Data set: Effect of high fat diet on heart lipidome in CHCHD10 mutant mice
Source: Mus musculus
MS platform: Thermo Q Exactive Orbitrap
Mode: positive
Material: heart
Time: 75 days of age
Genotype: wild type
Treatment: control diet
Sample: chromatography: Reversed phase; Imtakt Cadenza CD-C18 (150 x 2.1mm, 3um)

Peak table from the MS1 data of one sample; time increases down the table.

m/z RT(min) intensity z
734.568 25.36 3.5e5 -
798.744 25.36 3.1e5 -
994.761 25.36 3.0e5 -
835.755 25.36 2.8e5 -
758.569 25.36 2.6e5 -
855.740 25.38 6.6e6 1
853.725 25.38 3.2e6 1
908.776 25.38 2.3e6 -
880.746 25.38 1.5e6 -
675.677 25.38 1.2e6 1
905.757 25.38 1.1e6 -
942.883 25.38 9.9e5 1
871.714 25.38 8.6e5 -
923.745 25.38 7.6e5 1
935.803 25.38 5.3e5 1
876.711 25.38 4.9e5 -
940.716 25.38 4.8e5 1
850.699 25.38 4.1e5 -
1026.995 25.38 3.9e5 1
904.739 25.38 3.5e5 -
895.713 25.38 3.4e5 1
792.707 25.38 3.3e5 -
860.769 25.38 2.9e5 -
982.876 25.38 2.9e5 -
523.472 25.38 2.8e5 -
867.818 25.38 2.6e5 -
832.810 25.40 5.6e5 1
858.827 25.40 4.2e5 1
851.717 25.40 3.9e5 1
967.737 25.40 3.9e5 -
570.457 25.40 3.5e5 -
810.753 25.40 2.7e5 -
556.442 25.40 2.5e5 -
916.869 25.42 1.7e6 1
806.796 25.42 4.0e5 -
680.480 25.42 3.6e5 -
890.852 25.44 3.6e6 1
391.284 25.44 9.3e5 -
869.792 25.44 8.8e5 1
1044.987 25.44 7.8e5 1
1030.971 25.44 5.3e5 1
895.808 25.44 4.7e5 1
563.539 25.44 4.1e5 -
834.755 25.44 4.0e5 -
482.405 25.44 2.8e5 -
864.837 25.46 4.8e6 1
965.849 25.46 2.1e6 1
565.554 25.46 1.2e6 1
591.571 25.46 1.1e6 1
1012.924 25.46 9.4e5 1
991.866 25.46 8.3e5 1
1018.915 25.46 5.9e5 1
1002.937 25.46 5.6e5 1
550.628 25.46 3.7e5 -
526.431 25.46 3.6e5 -
981.822 25.46 3.2e5 -
751.563 25.46 2.9e5 -
872.841 25.46 2.5e5 -
838.822 25.48 1.2e6 1
662.948 25.48 1.0e6 -
632.528 25.48 6.6e5 -
993.905 25.48 3.9e5 1
661.612 25.48 2.7e5 -
1121.997 25.48 2.6e5 -
1004.956 25.50 8.6e5 1
1024.812 25.50 2.8e5 -
939.833 25.52 2.8e6 1
1018.971 25.52 1.2e6 1
955.807 25.52 3.9e5 1
846.826 25.52 3.6e5 -
633.582 25.52 2.9e5 -
698.254 25.52 2.8e5 -
1186.076 25.54 5.7e5 1
1185.071 25.54 4.6e5 -
911.869 25.54 3.4e5 -
529.440 25.54 3.4e5 -
438.379 25.54 2.8e5 -
1000.924 25.56 7.4e5 1
1159.054 25.58 1.4e6 1
968.900 25.58 4.5e5 1
415.211 25.58 3.0e5 -
1164.008 25.58 3.0e5 1
820.809 25.58 2.9e5 1
974.909 25.60 3.0e6 1
1133.037 25.60 1.1e6 1
1195.123 25.62 5.0e6 1
660.952 25.62 4.4e5 -
979.866 25.62 2.5e5 1
860.842 25.68 7.0e5 1
664.457 25.70 6.8e5 -
970.916 25.70 6.3e5 1
645.618 25.70 3.1e5 -
501.408 25.70 2.7e5 1
918.884 25.72 2.1e6 1
1014.940 25.72 1.2e6 1
944.900 25.72 1.2e6 1
834.826 25.72 1.0e6 1
663.948 25.72 4.7e5 -
515.425 25.72 4.0e5 1
923.838 25.72 3.9e5 1
